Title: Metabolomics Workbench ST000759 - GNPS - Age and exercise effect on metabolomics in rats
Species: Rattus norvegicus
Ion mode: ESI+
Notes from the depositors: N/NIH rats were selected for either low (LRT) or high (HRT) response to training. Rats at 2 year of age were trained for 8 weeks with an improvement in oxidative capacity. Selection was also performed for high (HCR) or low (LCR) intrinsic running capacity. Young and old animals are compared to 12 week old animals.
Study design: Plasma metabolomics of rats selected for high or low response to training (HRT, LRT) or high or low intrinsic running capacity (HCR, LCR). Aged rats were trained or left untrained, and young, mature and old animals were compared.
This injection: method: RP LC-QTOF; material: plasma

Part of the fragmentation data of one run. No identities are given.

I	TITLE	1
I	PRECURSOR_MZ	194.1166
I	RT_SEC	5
135.083 <3>
135.038 <100>
107.045 <33>
77.037 <7>
58.065 <5>

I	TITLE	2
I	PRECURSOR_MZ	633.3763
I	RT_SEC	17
630.843 <23>
630.679 <17>
630.144 <91>
629.940 <81>
629.741 <68>
629.328 <21>
628.843 <20>
626.731 <54>
626.534 <35>
626.339 <44>
625.008 <39>
624.834 <21>
623.334 <20>
623.134 <33>
622.934 <40>
620.318 <17>
619.927 <26>
619.727 <26>
619.528 <24>
616.319 <28>
459.260 <27>
415.235 <21>
327.186 <18>
243.110 <17>
221.128 <23>
177.104 <56>
133.080 <100>
89.057 <56>

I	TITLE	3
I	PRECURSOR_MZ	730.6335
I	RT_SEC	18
730.641 <26>
727.430 <35>
727.228 <33>
727.026 <61>
726.429 <21>
726.180 <32>
725.415 <20>
725.078 <100>
724.745 <95>
723.820 <19>
723.616 <57>
722.398 <22>
721.914 <78>
720.219 <25>
719.402 <53>
719.070 <87>
717.208 <19>
713.729 <25>
713.390 <39>
459.282 <34>
419.228 <18>
371.232 <28>
344.225 <22>
327.201 <28>
239.147 <18>
177.111 <64>
133.085 <99>
89.061 <53>

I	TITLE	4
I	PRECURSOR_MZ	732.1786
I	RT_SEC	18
732.174 <90>
728.871 <28>
728.172 <71>
727.916 <84>
727.675 <35>
726.757 <74>
726.432 <100>
723.911 <33>
723.662 <66>
723.410 <57>
720.756 <30>
719.660 <34>
719.408 <43>
719.166 <39>
715.072 <32>
552.311 <23>
520.326 <17>
459.277 <31>
415.255 <28>
371.222 <35>
327.203 <27>
287.152 <20>
283.175 <18>
221.135 <22>
177.112 <51>
175.090 <19>
133.085 <83>
89.061 <51>

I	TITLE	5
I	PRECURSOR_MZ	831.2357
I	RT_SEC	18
831.232 <13>
827.228 <7>
826.984 <7>
826.727 <10>
825.481 <4>
822.965 <10>
822.722 <4>
822.475 <8>
813.840 <7>
813.497 <11>
813.164 <8>
812.828 <7>
804.988 <89>
804.488 <100>
796.480 <25>
795.977 <24>
787.460 <5>
743.407 <4>
699.382 <5>
476.311 <4>
459.290 <4>
375.205 <4>
371.226 <7>
327.204 <7>
283.181 <5>
177.111 <10>
133.085 <15>
89.060 <5>

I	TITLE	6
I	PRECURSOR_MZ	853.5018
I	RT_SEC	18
853.514 <52>
849.912 <4>
849.247 <11>
848.982 <4>
847.821 <6>
844.991 <8>
844.730 <4>
840.951 <3>
840.728 <3>
840.495 <4>
827.007 <100>
818.503 <19>
809.962 <4>
177.113 <4>
133.085 <9>

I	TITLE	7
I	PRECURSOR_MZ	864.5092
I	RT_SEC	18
864.518 <100>
860.492 <5>
860.256 <17>
859.987 <8>
859.154 <11>
858.841 <11>
856.005 <9>
855.966 <6>
855.736 <3>
853.137 <3>
838.296 <5>
837.739 <4>
811.480 <10>
811.159 <4>
782.983 <3>
608.390 <3>
507.265 <4>
459.289 <7>
432.288 <3>
419.226 <3>
371.229 <3>
327.197 <6>
221.140 <5>
215.133 <4>
177.111 <6>
133.086 <10>
89.057 <3>
87.043 <3>

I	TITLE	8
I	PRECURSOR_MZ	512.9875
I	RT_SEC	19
507.290 <100>
503.283 <14>
501.949 <23>
496.272 <10>
495.939 <58>
481.262 <4>
463.235 <7>
459.260 <20>
419.211 <7>
415.238 <22>
375.186 <8>
371.213 <18>
331.162 <7>
327.188 <17>
287.137 <7>
283.164 <17>
265.154 <5>
243.113 <6>
239.139 <14>
221.129 <9>
195.113 <11>
177.104 <30>
175.088 <4>
155.063 <5>
137.054 <4>
133.080 <61>
89.057 <38>
87.041 <7>

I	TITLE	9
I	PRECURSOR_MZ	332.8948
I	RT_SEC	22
332.895 <26>
234.917 <64>
136.940 <100>

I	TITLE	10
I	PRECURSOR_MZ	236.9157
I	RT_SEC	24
236.917 <37>
138.939 <100>
136.941 <56>

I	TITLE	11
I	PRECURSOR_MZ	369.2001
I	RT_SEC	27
369.204 <100>
352.270 <2>
351.257 <6>
334.243 <4>
334.203 <4>
325.008 <7>
322.996 <3>
316.241 <10>
308.929 <9>
307.001 <5>
298.217 <3>
287.061 <3>
287.046 <6>
279.024 <4>
279.005 <4>
271.150 <7>
263.015 <3>
237.035 <5>
236.040 <3>
235.011 <3>
160.909 <4>
144.933 <5>
136.939 <2>
128.954 <4>
112.897 <3>
105.071 <13>
95.091 <3>
88.113 <2>

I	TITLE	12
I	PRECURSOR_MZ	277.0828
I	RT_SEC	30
277.084 <100>
242.180 <1>
235.169 <3>
235.148 <1>
221.117 <2>
217.080 <1>
217.047 <2>
217.034 <3>
216.976 <1>
215.092 <1>
204.104 <1>
195.134 <3>
194.039 <2>
163.147 <1>
160.906 <1>
157.048 <2>
157.016 <21>
156.934 <2>
151.061 <1>
149.020 <2>
147.112 <3>
135.119 <1>
129.075 <2>
128.059 <1>
112.897 <4>
98.975 <10>
93.067 <1>
54.987 <1>

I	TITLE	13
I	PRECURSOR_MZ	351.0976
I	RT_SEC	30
351.100 <100>
269.169 <1>
268.132 <1>
252.928 <6>
187.111 <2>
141.097 <2>
136.943 <2>
127.091 <1>
119.088 <1>
112.896 <3>

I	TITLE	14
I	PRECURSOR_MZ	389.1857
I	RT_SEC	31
389.189 <100>
372.234 <1>
371.253 <3>
371.203 <1>
354.239 <1>
353.247 <1>
335.234 <3>
331.041 <1>
307.127 <1>
289.118 <1>
283.101 <2>
269.122 <1>
268.132 <1>
268.113 <1>
263.018 <2>
129.053 <1>
122.069 <4>
121.062 <4>
119.053 <3>
107.077 <6>
106.072 <21>
105.070 <32>
102.125 <2>
93.067 <1>
77.038 <1>

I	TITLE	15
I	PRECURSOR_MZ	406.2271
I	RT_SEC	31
389.186 <100>
388.182 <3>
346.020 <16>
269.128 <7>
268.123 <5>
123.070 <3>
122.067 <8>
121.064 <18>
106.073 <10>
105.069 <19>

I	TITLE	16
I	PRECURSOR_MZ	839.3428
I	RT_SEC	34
839.342 <15>
453.168 <100>
425.137 <30>

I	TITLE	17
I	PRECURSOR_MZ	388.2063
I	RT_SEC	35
371.190 <3>
370.173 <4>
282.101 <4>
268.124 <7>
267.120 <5>
147.064 <5>
129.054 <4>
122.067 <11>
121.065 <16>
119.047 <5>
106.073 <61>
105.070 <100>
93.070 <4>
79.054 <3>
74.098 <7>
69.034 <3>

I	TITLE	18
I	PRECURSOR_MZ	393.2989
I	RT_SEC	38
376.284 <4>
376.259 <100>
358.281 <8>
357.277 <12>
333.036 <3>
310.195 <3>
302.181 <14>
292.198 <5>
273.127 <3>
156.136 <4>
150.028 <4>
149.026 <4>

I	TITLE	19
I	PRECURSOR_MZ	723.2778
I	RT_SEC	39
723.280 <31>
661.028 <5>
453.170 <34>
437.189 <3>
409.163 <100>
337.106 <37>

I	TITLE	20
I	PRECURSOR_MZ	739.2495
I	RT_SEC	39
739.245 <5>
730.940 <6>
730.422 <4>
722.421 <3>
453.165 <6>
425.136 <100>
353.076 <5>

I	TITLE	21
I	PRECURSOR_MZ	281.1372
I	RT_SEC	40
264.194 <23>
263.233 <12>
263.164 <15>
239.149 <40>
221.149 <17>
221.088 <30>
221.061 <24>
219.086 <14>
203.048 <13>
198.159 <13>
179.103 <20>
161.129 <13>
161.095 <25>
161.033 <31>
161.005 <14>
160.990 <26>
160.038 <12>
159.030 <15>
158.996 <15>
147.065 <30>
137.079 <28>
135.083 <100>
127.085 <22>
107.085 <37>
100.978 <31>
98.976 <49>
84.083 <15>
69.038 <25>

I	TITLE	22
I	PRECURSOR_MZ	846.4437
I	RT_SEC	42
846.442 <36>
432.238 <44>
415.212 <100>
281.140 <5>
119.085 <10>

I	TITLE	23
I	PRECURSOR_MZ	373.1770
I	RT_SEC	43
373.178 <92>
356.101 <3>
355.264 <7>
313.162 <4>
59.063 <100>

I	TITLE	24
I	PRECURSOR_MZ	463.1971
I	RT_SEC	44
463.198 <100>
446.323 <4>
446.216 <5>
446.102 <9>
418.923 <2>
418.225 <9>
418.206 <5>
404.182 <2>
403.273 <2>
403.226 <4>
402.808 <2>
381.179 <3>
381.163 <2>
381.100 <2>
380.950 <4>
380.942 <3>
342.997 <3>
342.023 <2>
337.101 <2>
325.214 <2>
325.200 <4>
298.908 <2>
255.052 <1>
120.093 <2>
120.085 <1>
119.082 <2>
88.112 <2>
59.063 <20>

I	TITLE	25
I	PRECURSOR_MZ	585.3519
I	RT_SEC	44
576.858 <7>
568.331 <77>
567.333 <100>
567.305 <34>
550.329 <20>
549.232 <13>
549.212 <13>
525.347 <28>
525.281 <39>
525.248 <20>
525.187 <20>
498.296 <19>
437.189 <6>
421.156 <12>
337.111 <5>
334.195 <5>
184.074 <40>
171.130 <45>
171.111 <19>
170.127 <16>
133.087 <17>
104.107 <6>
101.104 <12>

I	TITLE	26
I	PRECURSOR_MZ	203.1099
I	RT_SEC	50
203.110 <56>
161.100 <23>
161.064 <6>
161.028 <6>
146.068 <8>
145.099 <14>
143.056 <77>
143.039 <12>
143.017 <19>
133.100 <6>
121.069 <5>
120.963 <7>
111.001 <17>
101.038 <8>
101.009 <75>
82.998 <100>

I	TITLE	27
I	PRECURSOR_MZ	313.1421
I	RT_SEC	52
313.145 <66>
296.231 <9>
296.201 <4>
296.181 <7>
296.133 <4>
295.208 <5>
278.247 <4>
239.073 <9>
205.088 <28>
149.022 <100>
127.081 <3>
91.055 <72>
88.116 <4>

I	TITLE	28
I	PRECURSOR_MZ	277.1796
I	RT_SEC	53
277.176 <96>
259.132 <5>
235.165 <19>
234.193 <5>
221.120 <35>
219.135 <11>
218.164 <7>
217.073 <28>
217.040 <16>
216.991 <19>
203.103 <15>
199.027 <5>
193.121 <15>
175.060 <10>
165.054 <15>
161.096 <34>
161.058 <7>
158.992 <8>
158.018 <11>
158.010 <8>
157.017 <100>
156.933 <21>
149.021 <4>
133.100 <5>
121.099 <5>
98.975 <77>
84.081 <4>
82.950 <4>

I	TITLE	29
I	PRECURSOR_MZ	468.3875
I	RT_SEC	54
468.391 <41>
466.814 <3>
451.360 <8>
450.296 <25>
285.241 <7>
283.174 <28>
184.073 <100>
177.111 <3>
133.085 <4>
125.000 <7>
104.109 <11>
89.060 <4>
86.098 <4>

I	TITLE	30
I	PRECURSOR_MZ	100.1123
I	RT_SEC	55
100.114 <95>
83.088 <84>
58.067 <4>
55.057 <100>
53.043 <5>

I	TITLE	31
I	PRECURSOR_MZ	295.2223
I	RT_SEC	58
278.184 <30>
277.213 <4>
253.166 <4>
253.110 <7>
236.181 <3>
235.167 <17>
235.125 <6>
222.121 <100>
221.115 <29>
212.139 <6>
204.109 <31>
203.105 <13>
194.097 <4>
180.110 <13>
179.110 <12>
176.114 <11>
175.114 <5>
166.056 <10>
165.054 <8>
162.098 <28>
161.094 <12>
137.060 <4>
127.087 <5>
57.072 <4>

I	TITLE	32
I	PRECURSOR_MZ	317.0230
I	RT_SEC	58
300.258 <19>
282.253 <47>
264.240 <7>
257.012 <5>
256.993 <4>
256.964 <100>
256.872 <6>
246.228 <3>
196.980 <4>
196.952 <15>
196.916 <15>
98.975 <13>

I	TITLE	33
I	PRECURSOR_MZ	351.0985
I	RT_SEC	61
351.100 <100>
333.216 <1>
319.230 <2>
319.215 <2>
225.132 <2>
196.146 <2>
196.060 <1>
154.099 <3>
151.106 <1>
127.093 <1>
127.084 <2>
98.979 <1>
84.080 <3>

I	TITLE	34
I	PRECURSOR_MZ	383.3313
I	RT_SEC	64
383.332 <100>
366.212 <5>
365.328 <4>
365.256 <2>
339.010 <3>
323.224 <3>
323.019 <6>
322.989 <15>
301.139 <60>
88.113 <4>
59.068 <2>

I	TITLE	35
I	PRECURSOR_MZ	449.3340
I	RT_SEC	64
449.336 <100>
431.336 <21>
431.325 <16>
431.305 <10>
389.218 <7>
389.083 <10>
351.090 <9>
337.164 <5>
289.221 <4>
289.206 <15>
271.216 <6>
271.204 <12>
253.212 <14>
238.948 <4>
159.116 <2>
149.099 <3>
127.085 <4>
99.048 <3>
84.087 <3>
59.061 <11>

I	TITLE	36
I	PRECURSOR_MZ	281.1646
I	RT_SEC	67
281.165 <39>
263.236 <3>
253.183 <4>
245.225 <5>
239.149 <5>
225.102 <5>
221.086 <4>
207.088 <18>
206.091 <9>
205.084 <3>
198.086 <4>
161.037 <9>
160.993 <4>
159.032 <7>
151.028 <100>
150.026 <75>
149.022 <63>
123.032 <4>
122.032 <5>
100.972 <6>
98.975 <7>
81.072 <4>
58.077 <4>
57.076 <3>

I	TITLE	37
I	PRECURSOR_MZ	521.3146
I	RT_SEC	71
503.331 <27>
185.076 <28>
184.073 <100>
124.999 <6>
104.107 <9>

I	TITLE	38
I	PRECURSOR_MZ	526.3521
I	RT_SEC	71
508.281 <18>
467.276 <20>
385.273 <100>
354.277 <3>
337.272 <6>

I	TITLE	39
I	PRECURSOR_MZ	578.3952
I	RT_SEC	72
578.392 <16>
520.339 <100>
502.328 <6>
184.073 <18>

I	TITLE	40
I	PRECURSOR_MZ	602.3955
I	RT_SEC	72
602.391 <14>
544.339 <100>
526.325 <6>
184.073 <14>

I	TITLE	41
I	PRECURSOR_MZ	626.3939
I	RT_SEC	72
626.389 <13>
568.339 <100>
550.330 <6>
184.072 <11>

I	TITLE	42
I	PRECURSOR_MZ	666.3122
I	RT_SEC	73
666.303 <100>
606.285 <34>
584.307 <3>
568.328 <1>
563.208 <1>
550.261 <8>
547.214 <2>
520.344 <4>
503.185 <4>
501.181 <2>
487.200 <1>
461.207 <2>
367.195 <9>
184.073 <6>
104.108 <3>

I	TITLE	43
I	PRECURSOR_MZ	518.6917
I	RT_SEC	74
500.311 <11>
483.376 <21>
184.073 <100>
124.994 <11>
104.108 <14>
100.114 <21>
86.094 <13>

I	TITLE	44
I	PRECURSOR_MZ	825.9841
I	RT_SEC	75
825.986 <54>
590.325 <18>
582.318 <5>
566.323 <100>
544.353 <4>
543.325 <4>
542.323 <71>
531.236 <3>
507.253 <39>
483.247 <15>
104.108 <6>

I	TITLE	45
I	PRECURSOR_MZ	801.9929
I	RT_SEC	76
801.985 <36>
742.297 <5>
740.282 <8>
637.168 <4>
566.303 <8>
558.297 <5>
544.323 <4>
542.323 <100>
520.341 <6>
483.250 <26>
104.106 <4>

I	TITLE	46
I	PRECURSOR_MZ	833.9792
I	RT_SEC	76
833.970 <81>
803.993 <9>
731.111 <9>
606.292 <10>
590.338 <15>
582.302 <100>
566.315 <37>
558.300 <34>
558.273 <16>
544.346 <3>
543.325 <3>
542.326 <28>
523.233 <7>
523.201 <4>
507.256 <15>
499.226 <12>
483.240 <7>
104.106 <14>

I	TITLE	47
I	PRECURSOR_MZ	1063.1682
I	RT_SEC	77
1063.159 <100>
1061.662 <4>
1040.680 <1>
1039.674 <2>
803.491 <1>
544.338 <4>
543.324 <2>
542.321 <4>
526.338 <1>
520.342 <4>
484.255 <1>
483.251 <2>
184.073 <1>
104.107 <1>

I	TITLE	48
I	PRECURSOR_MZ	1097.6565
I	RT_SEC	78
1097.656 <100>
1085.654 <36>
1061.660 <5>
1061.617 <2>
1039.672 <67>
1039.614 <2>
590.313 <3>
582.303 <3>
568.338 <2>
566.323 <24>
558.301 <2>
544.331 <5>
542.325 <19>
520.344 <9>
507.247 <4>
483.241 <4>

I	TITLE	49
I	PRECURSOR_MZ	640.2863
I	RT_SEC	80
640.292 <100>
623.441 <1>
622.378 <2>
605.438 <1>
582.355 <1>
582.293 <4>
580.280 <5>
580.252 <1>
566.325 <4>
558.295 <28>
544.337 <2>
542.322 <20>
537.191 <29>
524.242 <2>
520.333 <1>
507.253 <1>
499.220 <5>
483.249 <6>
477.177 <4>
465.171 <2>
360.053 <1>
304.020 <2>
262.079 <4>
244.951 <1>
203.007 <3>
184.072 <2>
104.108 <2>

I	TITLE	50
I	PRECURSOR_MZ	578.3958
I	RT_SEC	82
578.393 <14>
520.340 <100>
502.328 <8>
184.073 <11>

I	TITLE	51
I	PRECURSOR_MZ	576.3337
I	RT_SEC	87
576.334 <100>
559.350 <1>
518.321 <37>
517.289 <5>
516.239 <1>
496.421 <6>
479.394 <3>
459.249 <17>
455.189 <5>
313.268 <2>
146.983 <2>
104.107 <1>
88.113 <20>
